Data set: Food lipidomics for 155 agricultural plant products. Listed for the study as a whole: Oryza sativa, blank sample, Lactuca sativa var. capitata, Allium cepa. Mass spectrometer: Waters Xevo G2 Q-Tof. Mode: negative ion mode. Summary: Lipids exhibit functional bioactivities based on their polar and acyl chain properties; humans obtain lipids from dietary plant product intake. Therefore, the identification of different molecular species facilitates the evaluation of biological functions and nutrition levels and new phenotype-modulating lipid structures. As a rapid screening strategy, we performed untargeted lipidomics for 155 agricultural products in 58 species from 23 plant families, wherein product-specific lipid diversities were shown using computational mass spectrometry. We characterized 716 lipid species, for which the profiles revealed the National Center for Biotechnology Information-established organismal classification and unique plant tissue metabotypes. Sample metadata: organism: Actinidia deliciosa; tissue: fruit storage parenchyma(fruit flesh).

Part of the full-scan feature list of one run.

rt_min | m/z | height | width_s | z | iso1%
2.42 | 436.957 | 2.0e2 | 2 | - | -
2.42 | 281.908 | 3.2e2 | 1 | - | -
2.42 | 142.884 | 3.1e2 | 2 | - | -
2.43 | 193.028 | 1.3e2 | 5 | - | -
2.43 | 332.961 | 1.7e2 | 1 | - | -
2.44 | 389.953 | 5.0e2 | 2 | - | -
2.44 | 257.987 | 2.0e2 | 3 | - | -
2.44 | 195.944 | 1.4e2 | 2 | - | -
2.45 | 324.718 | 2.5e2 | 4 | - | -
2.45 | 173.008 | 2.9e2 | 2 | - | -
2.45 | 407.004 | 2.4e2 | 1 | - | -
2.45 | 134.038 | 1.9e2 | 1 | - | -
2.46 | 610.377 | 2.9e2 | 4 | - | -
2.46 | 112.015 | 2.6e2 | 1 | - | -
2.46 | 142.040 | 2.0e2 | 2 | - | -
2.46 | 129.023 | 1.6e2 | 2 | - | -
2.47 | 488.877 | 2.9e2 | 3 | - | -
2.47 | 167.951 | 2.0e2 | 3 | - | -
2.47 | 123.060 | 1.4e2 | 2 | - | -
2.47 | 193.023 | 1.6e2 | 3 | - | -
2.48 | 109.041 | 4.4e2 | 5 | - | -
2.48 | 144.926 | 2.7e2 | 2 | - | -
2.48 | 115.004 | 5.0e2 | 2 | - | -
2.48 | 184.951 | 5.0e2 | 2 | - | -
2.48 | 435.955 | 4.5e2 | 4 | - | -
2.48 | 142.884 | 2.7e2 | 1 | - | -
2.48 | 129.015 | 1.4e2 | 1 | - | -
2.48 | 219.848 | 1.3e2 | 1 | - | -
2.49 | 389.951 | 4.9e2 | 1 | - | -
2.49 | 331.950 | 2.6e2 | 3 | - | -
2.49 | 158.981 | 2.4e2 | 2 | - | -
2.49 | 192.022 | 4.1e2 | 3 | - | -
2.49 | 407.011 | 2.1e2 | 2 | - | -
2.50 | 279.905 | 3.6e2 | 3 | - | -
2.50 | 99.927 | 1.8e2 | 2 | - | -
2.50 | 289.937 | 1.1e2 | 2 | - | -
2.50 | 139.959 | 4.5e2 | 5 | - | -
2.50 | 217.014 | 1.2e2 | 3 | - | -
2.50 | 167.955 | 1.1e2 | 3 | - | -
2.51 | 448.959 | 1.9e2 | 4 | - | -
2.51 | 257.989 | 1.7e2 | 1 | - | -
2.51 | 232.990 | 1.3e2 | 3 | - | -
2.52 | 130.038 | 1.4e2 | 2 | - | -
2.52 | 320.722 | 4.0e2 | 6 | - | -
2.52 | 137.005 | 1.8e2 | 2 | - | -
2.52 | 273.942 | 1.0e2 | 4 | - | -
2.53 | 129.020 | 4.9e2 | 1 | - | -
2.53 | 173.006 | 3.3e2 | 3 | - | -
2.53 | 481.925 | 1.2e2 | 2 | - | -
2.53 | 119.025 | 1.2e2 | 3 | - | -
2.53 | 134.893 | 9.6e1 | 2 | - | -
2.53 | 322.718 | 4.9e2 | 3 | - | -
2.53 | 324.715 | 2.0e2 | 2 | - | -
2.53 | 147.939 | 1.8e2 | 2 | - | -
2.53 | 169.878 | 9.5e1 | 2 | - | -
2.54 | 118.922 | 1.4e2 | 4 | - | -
2.54 | 389.954 | 4.2e2 | 7 | - | -
2.55 | 488.870 | 2.0e2 | 7 | - | -
2.55 | 146.035 | 1.4e2 | 3 | - | -
2.55 | 109.038 | 1.1e2 | 2 | - | -
2.56 | 199.945 | 3.9e2 | 5 | - | -
2.56 | 121.043 | 1.3e2 | 2 | - | -
2.57 | 407.004 | 2.4e2 | 2 | - | -
2.57 | 130.046 | 1.5e2 | 3 | - | -
2.57 | 447.958 | 4.4e2 | 3 | - | -
2.57 | 176.906 | 2.7e2 | 1 | - | -
2.58 | 101.933 | 1.7e2 | 2 | - | -
2.58 | 140.958 | 1.7e2 | 2 | - | -
2.58 | 107.027 | 1.5e2 | 3 | - | -
2.58 | 448.958 | 3.4e2 | 1 | - | -
2.58 | 158.973 | 3.0e2 | 1 | - | -
2.58 | 147.937 | 1.7e2 | 2 | - | -
2.59 | 137.039 | 1.0e2 | 2 | - | -
2.60 | 112.008 | 1.3e2 | 2 | - | -
2.60 | 695.458 | 1.0e2 | 2 | - | -
2.60 | 192.024 | 4.8e2 | 5 | - | -
2.60 | 435.959 | 3.7e2 | 4 | - | -
2.60 | 219.846 | 2.3e2 | 2 | - | -
2.61 | 109.041 | 3.8e2 | 6 | - | -
2.61 | 155.951 | 2.4e2 | 5 | - | -
2.61 | 332.953 | 2.2e2 | 2 | - | -
2.62 | 324.714 | 2.4e2 | 2 | - | -
2.62 | 695.472 | 2.0e2 | 3 | - | -
2.63 | 318.712 | 1.9e2 | 3 | - | -
2.63 | 182.835 | 1.2e2 | 2 | - | -
2.63 | 123.056 | 3.7e2 | 2 | - | -
2.64 | 192.030 | 3.3e2 | 2 | - | -
2.64 | 279.910 | 3.3e2 | 4 | - | -
2.64 | 199.943 | 2.2e2 | 3 | - | -
2.64 | 389.960 | 3.9e2 | 2 | - | -
2.64 | 109.048 | 1.7e2 | 2 | - | -
2.64 | 200.855 | 1.4e2 | 3 | - | -
2.65 | 158.974 | 5.2e2 | 4 | - | -
2.65 | 173.011 | 4.2e2 | 3 | - | -
2.65 | 116.928 | 1.6e2 | 2 | - | -
2.66 | 285.935 | 1.1e2 | 3 | - | -
2.66 | 146.880 | 1.0e2 | 4 | - | -
2.66 | 112.016 | 1.8e2 | 2 | - | -
2.67 | 273.949 | 2.1e2 | 2 | - | -
2.68 | 389.954 | 2.9e2 | 3 | - | -
2.68 | 458.947 | 2.1e2 | 2 | - | -
2.68 | 500.874 | 1.3e2 | 2 | - | -
2.68 | 137.012 | 1.8e2 | 3 | - | -
2.69 | 457.940 | 3.5e2 | 4 | - | -
2.69 | 144.886 | 2.2e2 | 2 | - | -
2.69 | 279.236 | 2.1e2 | 3 | - | -
2.70 | 320.721 | 3.4e2 | 3 | - | -
2.70 | 405.028 | 3.3e2 | 2 | 1 | 37
2.70 | 219.846 | 2.1e2 | 1 | - | -
2.71 | 115.003 | 4.8e2 | 2 | - | -
2.71 | 489.884 | 1.3e2 | 2 | - | -
2.71 | 184.952 | 3.7e2 | 4 | - | -
2.71 | 318.719 | 2.5e2 | 3 | - | -
2.71 | 121.039 | 1.2e2 | 3 | - | -
2.73 | 458.948 | 1.7e2 | 2 | - | -
2.73 | 324.714 | 3.1e2 | 4 | - | -
2.73 | 285.941 | 1.7e2 | 2 | - | -
2.73 | 227.938 | 1.6e2 | 3 | - | -
2.74 | 389.949 | 5.1e2 | 1 | - | -
2.74 | 427.011 | 1.9e2 | 2 | - | -
2.74 | 135.028 | 1.4e2 | 3 | - | -
2.74 | 129.023 | 1.4e2 | 2 | - | -
2.74 | 286.756 | 9.8e1 | 3 | - | -
2.75 | 320.718 | 4.0e2 | 2 | - | -
2.75 | 671.475 | 1.9e2 | 6 | - | -
2.75 | 672.468 | 1.2e2 | 3 | - | -
2.76 | 257.988 | 2.5e2 | 1 | - | -
2.76 | 136.050 | 1.3e2 | 3 | - | -
2.76 | 199.944 | 1.2e2 | 2 | - | -
2.76 | 297.974 | 1.1e2 | 2 | - | -
2.76 | 285.946 | 2.0e2 | 2 | - | -
2.76 | 438.963 | 1.6e2 | 1 | - | -
2.77 | 155.953 | 3.7e2 | 1 | - | -
2.77 | 465.309 | 3.4e2 | 3 | 1 | 40
2.77 | 322.711 | 2.9e2 | 2 | - | -
2.77 | 200.857 | 1.7e2 | 2 | - | -
2.77 | 142.883 | 1.7e2 | 2 | - | -
2.77 | 405.027 | 5.1e2 | 2 | - | -
2.77 | 173.007 | 3.6e2 | 4 | - | -
2.77 | 147.937 | 2.6e2 | 3 | - | -
2.78 | 458.945 | 3.8e2 | 1 | - | -
2.78 | 299.201 | 1.2e2 | 2 | - | -
2.78 | 457.935 | 2.6e2 | 3 | - | -
2.78 | 169.872 | 1.0e2 | 2 | - | -
2.79 | 115.003 | 3.1e2 | 1 | - | -
2.79 | 289.939 | 1.6e2 | 2 | - | -
2.79 | 227.939 | 1.4e2 | 1 | - | -
2.79 | 134.037 | 1.6e2 | 2 | - | -
2.80 | 285.941 | 2.1e2 | 2 | - | -
2.80 | 407.012 | 1.7e2 | 2 | - | -
2.81 | 133.042 | 1.8e2 | 2 | - | -
2.81 | 219.845 | 1.9e2 | 2 | - | -
2.81 | 427.006 | 1.7e2 | 2 | - | -
2.82 | 318.724 | 2.8e2 | 3 | - | -
2.82 | 144.882 | 2.4e2 | 8 | - | -
2.82 | 134.896 | 9.5e1 | 2 | - | -
2.83 | 139.959 | 5.0e2 | 4 | - | -
2.83 | 184.955 | 3.9e2 | 2 | - | -
2.83 | 119.026 | 1.8e2 | 2 | - | -
2.83 | 140.962 | 1.0e2 | 2 | - | -
2.84 | 123.054 | 2.8e2 | 1 | - | -
2.84 | 299.201 | 2.4e2 | 2 | - | -
2.84 | 107.027 | 2.1e2 | 3 | - | -
2.84 | 129.016 | 2.1e2 | 3 | - | -
2.84 | 286.759 | 1.8e2 | 3 | - | -
2.85 | 112.012 | 1.7e2 | 5 | - | -
2.86 | 322.716 | 3.6e2 | 2 | - | -
2.86 | 173.010 | 4.2e2 | 3 | - | -
2.86 | 101.939 | 1.8e2 | 2 | - | -
2.86 | 696.481 | 1.0e2 | 3 | - | -
2.86 | 139.955 | 2.6e2 | 2 | - | -
2.87 | 405.031 | 5.2e2 | 3 | - | -
2.87 | 192.026 | 4.7e2 | 1 | - | -
2.87 | 182.840 | 1.9e2 | 2 | - | -
2.87 | 695.471 | 2.2e2 | 2 | - | -
2.87 | 147.939 | 1.9e2 | 3 | - | -
2.88 | 144.926 | 1.9e2 | 2 | - | -
2.89 | 448.952 | 2.6e2 | 1 | - | -
2.89 | 312.935 | 1.0e2 | 2 | - | -
2.89 | 140.966 | 2.7e2 | 3 | - | -
2.89 | 112.012 | 1.4e2 | 2 | - | -
2.89 | 129.019 | 3.4e2 | 1 | - | -
2.90 | 324.715 | 2.5e2 | 2 | - | -
2.91 | 671.471 | 2.5e2 | 3 | - | -
2.91 | 355.165 | 2.0e2 | 4 | - | -
2.91 | 123.056 | 2.0e2 | 2 | - | -
2.91 | 144.880 | 3.3e2 | 4 | - | -
2.92 | 134.037 | 1.1e2 | 2 | - | -
2.92 | 115.005 | 3.2e2 | 3 | - | -
2.93 | 322.717 | 4.0e2 | 2 | - | -
2.93 | 320.717 | 3.5e2 | 5 | - | -
2.93 | 144.884 | 2.8e2 | 2 | - | -
2.93 | 447.962 | 4.7e2 | 3 | - | -
2.93 | 129.020 | 4.7e2 | 1 | - | -
2.93 | 148.053 | 2.3e2 | 2 | - | -
2.94 | 192.024 | 4.9e2 | 2 | - | -
2.94 | 435.961 | 4.0e2 | 3 | - | -
2.94 | 167.953 | 1.2e2 | 2 | - | -
2.94 | 671.464 | 1.9e2 | 2 | - | -
2.94 | 341.901 | 1.4e2 | 3 | - | -
2.94 | 191.057 | 1.3e2 | 4 | - | -
2.95 | 147.940 | 1.3e2 | 3 | - | -
2.95 | 235.912 | 1.2e2 | 2 | - | -
2.95 | 312.927 | 9.5e1 | 3 | - | -
2.95 | 102.935 | 9.4e1 | 2 | - | -
2.96 | 320.716 | 3.4e2 | 2 | - | -
2.96 | 139.954 | 3.3e2 | 4 | - | -
2.96 | 427.011 | 1.7e2 | 2 | - | -
2.96 | 99.924 | 1.5e2 | 3 | - | -
2.97 | 172.952 | 1.4e2 | 2 | - | -
2.97 | 199.942 | 3.1e2 | 3 | - | -
2.97 | 184.956 | 2.4e2 | 5 | - | -
2.97 | 200.860 | 1.7e2 | 1 | - | -
2.97 | 155.954 | 1.6e2 | 2 | - | -
2.97 | 299.198 | 1.1e2 | 3 | - | -
2.97 | 173.010 | 4.2e2 | 2 | - | -
2.97 | 144.925 | 2.1e2 | 3 | - | -
2.98 | 405.031 | 3.6e2 | 1 | - | -
2.98 | 695.473 | 2.5e2 | 2 | - | -
2.99 | 672.474 | 1.7e2 | 2 | - | -
2.99 | 279.906 | 2.4e2 | 2 | - | -
2.99 | 134.893 | 1.1e2 | 2 | - | -
2.99 | 115.003 | 3.6e2 | 5 | - | -
2.99 | 510.846 | 9.4e1 | 2 | - | -
3.00 | 144.879 | 3.4e2 | 1 | - | -
3.00 | 155.948 | 2.4e2 | 3 | - | -
3.01 | 173.007 | 4.1e2 | 3 | - | -
3.01 | 457.940 | 3.4e2 | 6 | - | -
3.01 | 99.926 | 2.8e2 | 2 | - | -
3.01 | 273.940 | 1.1e2 | 2 | - | -
3.02 | 447.971 | 3.5e2 | 2 | - | -
3.02 | 407.010 | 1.9e2 | 1 | - | -
3.02 | 331.952 | 1.7e2 | 2 | - | -
3.02 | 285.944 | 1.3e2 | 3 | - | -
3.02 | 457.947 | 3.1e2 | 1 | - | -
3.03 | 447.964 | 3.7e2 | 3 | - | -
3.03 | 134.036 | 1.7e2 | 5 | - | -
3.04 | 106.041 | 1.9e2 | 4 | - | -
3.04 | 144.881 | 3.6e2 | 2 | - | -
3.05 | 279.903 | 2.4e2 | 4 | - | -
3.05 | 107.026 | 4.3e2 | 1 | - | -
3.05 | 695.464 | 2.6e2 | 3 | - | -
3.06 | 159.979 | 2.4e2 | 1 | - | -
3.06 | 353.900 | 2.3e2 | 2 | - | -
3.07 | 192.023 | 4.4e2 | 4 | - | -
3.07 | 294.989 | 1.5e2 | 2 | - | -
3.07 | 405.031 | 5.0e2 | 2 | - | -
3.07 | 146.884 | 1.8e2 | 2 | - | -
3.08 | 155.954 | 2.5e2 | 3 | - | -
3.08 | 123.056 | 2.1e2 | 2 | - | -
3.09 | 199.944 | 3.8e2 | 2 | - | -
3.09 | 124.053 | 2.6e2 | 2 | - | -
3.09 | 669.448 | 2.2e2 | 1 | - | -
3.10 | 129.017 | 2.8e2 | 2 | - | -
3.10 | 184.952 | 2.1e2 | 1 | - | -
3.10 | 200.852 | 1.3e2 | 2 | - | -
3.10 | 139.959 | 3.4e2 | 2 | - | -
3.10 | 142.886 | 2.0e2 | 3 | - | -
3.11 | 144.881 | 2.6e2 | 1 | - | -
3.11 | 134.036 | 1.6e2 | 2 | - | -
3.11 | 322.717 | 4.8e2 | 2 | - | -
3.11 | 173.011 | 4.4e2 | 4 | - | -
3.11 | 101.935 | 1.3e2 | 4 | - | -
3.11 | 109.041 | 5.1e2 | 5 | - | -
3.11 | 671.472 | 2.4e2 | 3 | - | -
3.12 | 447.956 | 2.8e2 | 4 | - | -
3.12 | 99.924 | 1.7e2 | 3 | - | -
3.12 | 427.014 | 3.0e2 | 1 | - | -
3.13 | 695.453 | 2.4e2 | 3 | 1 | 39
3.13 | 162.895 | 1.7e2 | 2 | - | -
3.13 | 488.876 | 1.5e2 | 2 | - | -
3.13 | 525.446 | 1.7e2 | 2 | - | -
3.14 | 115.003 | 3.4e2 | 2 | - | -
3.14 | 107.024 | 1.1e2 | 3 | - | -
3.14 | 734.473 | 3.9e2 | 2 | - | -
3.15 | 121.038 | 1.4e2 | 2 | - | -
3.16 | 324.713 | 3.6e2 | 2 | - | -
3.16 | 621.434 | 1.3e2 | 1 | - | -
3.16 | 227.940 | 1.2e2 | 2 | - | -
3.16 | 144.924 | 9.5e1 | 3 | - | -
3.16 | 115.000 | 3.4e2 | 2 | - | -
3.16 | 129.019 | 3.2e2 | 3 | - | -
3.16 | 199.938 | 2.3e2 | 2 | - | -
3.16 | 318.721 | 2.0e2 | 3 | - | -
3.16 | 436.968 | 1.5e2 | 2 | - | -
3.17 | 279.905 | 2.9e2 | 1 | - | -
3.17 | 669.465 | 2.7e2 | 2 | - | -
3.17 | 130.040 | 1.3e2 | 2 | - | -
3.17 | 620.430 | 4.5e2 | 3 | - | -
3.17 | 144.927 | 2.7e2 | 1 | - | -
3.18 | 200.858 | 2.7e2 | 2 | - | -
3.18 | 136.053 | 1.8e2 | 4 | - | -
3.18 | 155.950 | 1.4e2 | 6 | - | -
3.18 | 159.974 | 3.3e2 | 2 | - | -
3.18 | 118.926 | 1.1e2 | 3 | - | -
3.18 | 159.068 | 1.1e2 | 2 | - | -
3.19 | 405.037 | 4.5e2 | 3 | - | -
3.19 | 139.957 | 3.5e2 | 4 | - | -
3.19 | 389.960 | 2.3e2 | 3 | - | -
3.19 | 159.977 | 1.7e2 | 3 | - | -
3.20 | 134.035 | 3.2e2 | 2 | - | -
3.20 | 115.004 | 2.5e2 | 2 | - | -
3.21 | 279.910 | 2.7e2 | 2 | - | -
3.21 | 144.922 | 3.4e2 | 2 | - | -
3.21 | 121.041 | 1.5e2 | 3 | - | -
3.22 | 116.930 | 1.9e2 | 2 | - | -
3.22 | 200.862 | 1.8e2 | 3 | - | -
3.22 | 139.953 | 1.3e2 | 2 | - | -
3.22 | 1067.501 | 1.2e2 | 4 | - | -
3.22 | 951.462 | 1.7e2 | 1 | - | -
3.23 | 327.291 | 2.6e2 | 4 | - | -
3.23 | 142.884 | 2.3e2 | 4 | - | -
3.23 | 147.940 | 2.0e2 | 2 | - | -
3.23 | 405.028 | 3.2e2 | 4 | - | -
3.24 | 671.470 | 3.0e2 | 2 | 1 | 55
3.24 | 285.940 | 2.0e2 | 2 | - | -
3.24 | 107.026 | 2.3e2 | 4 | - | -
3.24 | 427.015 | 1.5e2 | 5 | - | -
3.25 | 140.961 | 1.2e2 | 2 | - | -
3.25 | 184.961 | 1.0e2 | 3 | - | -
3.25 | 322.717 | 4.9e2 | 4 | - | -
3.25 | 389.954 | 1.4e2 | 3 | - | -
3.26 | 457.949 | 1.7e2 | 6 | - | -
3.26 | 635.414 | 1.5e2 | 3 | - | -
3.26 | 405.033 | 2.9e2 | 3 | - | -
3.26 | 693.457 | 2.3e2 | 3 | - | -
3.27 | 183.945 | 4.7e2 | 2 | - | -
3.27 | 134.894 | 1.4e2 | 3 | - | -
3.27 | 671.471 | 4.0e2 | 1 | - | -
3.27 | 101.933 | 3.0e2 | 2 | - | -
3.27 | 106.040 | 2.2e2 | 1 | - | -
3.27 | 310.966 | 1.8e2 | 6 | - | -
3.27 | 185.049 | 1.4e2 | 2 | - | -
3.28 | 144.881 | 3.3e2 | 7 | - | -
3.28 | 435.954 | 2.1e2 | 4 | - | -
3.28 | 598.383 | 1.9e2 | 3 | - | -
3.28 | 116.928 | 1.6e2 | 1 | - | -
3.28 | 115.006 | 3.4e2 | 4 | - | -
3.29 | 778.464 | 2.4e2 | 4 | 1 | 47
3.30 | 192.021 | 4.4e2 | 3 | - | -
3.30 | 134.039 | 1.6e2 | 3 | - | -
3.31 | 813.484 | 4.9e2 | 4 | - | -
3.31 | 814.501 | 3.6e2 | 3 | - | -
3.31 | 830.473 | 3.8e2 | 3 | - | -
3.31 | 273.941 | 1.8e2 | 2 | - | -
3.31 | 130.043 | 1.4e2 | 8 | - | -
3.32 | 830.499 | 5.0e2 | 4 | - | -
3.32 | 671.458 | 3.2e2 | 1 | - | -
3.32 | 279.906 | 1.7e2 | 3 | - | -
3.33 | 633.444 | 4.5e2 | 4 | - | -
3.33 | 669.452 | 2.2e2 | 2 | - | -
3.33 | 192.023 | 4.6e2 | 2 | - | -
3.33 | 320.714 | 3.2e2 | 4 | - | -
3.33 | 427.009 | 1.2e2 | 3 | - | -
3.33 | 435.962 | 2.9e2 | 5 | - | -
3.33 | 299.198 | 2.5e2 | 2 | - | -
3.34 | 173.013 | 2.5e2 | 3 | - | -
3.34 | 318.724 | 2.1e2 | 6 | - | -
3.34 | 112.012 | 1.9e2 | 6 | - | -
3.34 | 737.513 | 1.6e2 | 5 | - | -
3.34 | 106.040 | 1.2e2 | 6 | - | -
3.35 | 146.036 | 1.4e2 | 4 | - | -
3.36 | 121.042 | 2.3e2 | 3 | - | -
3.36 | 155.951 | 1.9e2 | 3 | - | -
3.36 | 137.006 | 1.3e2 | 6 | - | -
3.37 | 159.980 | 1.1e2 | 4 | - | -
3.37 | 200.941 | 4.9e2 | 4 | - | -
3.37 | 693.460 | 1.6e2 | 4 | - | -
3.37 | 324.714 | 1.5e2 | 4 | - | -
3.37 | 199.937 | 1.2e2 | 3 | - | -
3.37 | 1188.852 | 1.1e2 | 4 | - | -
3.38 | 635.454 | 4.9e2 | 5 | - | -
3.38 | 142.884 | 1.9e2 | 5 | - | -
3.38 | 138.019 | 1.1e2 | 5 | - | -
3.40 | 818.498 | 3.4e2 | 4 | - | -
3.40 | 109.038 | 2.4e2 | 3 | - | -
3.40 | 129.020 | 2.3e2 | 4 | - | -
3.40 | 664.444 | 2.1e2 | 5 | - | -
3.40 | 820.398 | 1.3e2 | 4 | - | -
3.42 | 299.203 | 3.6e2 | 7 | - | -
3.42 | 101.934 | 2.8e2 | 4 | - | -
3.42 | 636.455 | 2.2e2 | 6 | - | -
3.43 | 843.524 | 3.6e2 | 2 | - | -
3.43 | 173.008 | 2.7e2 | 3 | - | -
3.44 | 192.026 | 2.3e2 | 3 | - | -
3.44 | 318.713 | 1.4e2 | 3 | - | -
3.44 | 187.943 | 1.0e2 | 2 | - | -
3.45 | 112.010 | 1.4e2 | 3 | - | -
3.46 | 320.714 | 3.7e2 | 2 | - | -
3.46 | 115.007 | 3.2e2 | 3 | - | -
3.46 | 780.479 | 3.1e2 | 5 | - | -
3.46 | 192.020 | 2.9e2 | 4 | - | -
3.46 | 599.481 | 2.9e2 | 1 | - | -
3.46 | 553.472 | 5.0e2 | 2 | - | -
3.46 | 279.904 | 2.0e2 | 2 | - | -
3.46 | 134.896 | 1.7e2 | 2 | - | -
3.46 | 322.720 | 4.0e2 | 2 | - | -
3.46 | 116.928 | 2.4e2 | 6 | - | -
3.46 | 102.933 | 2.2e2 | 4 | - | -
3.47 | 671.468 | 5.0e2 | 5 | - | -
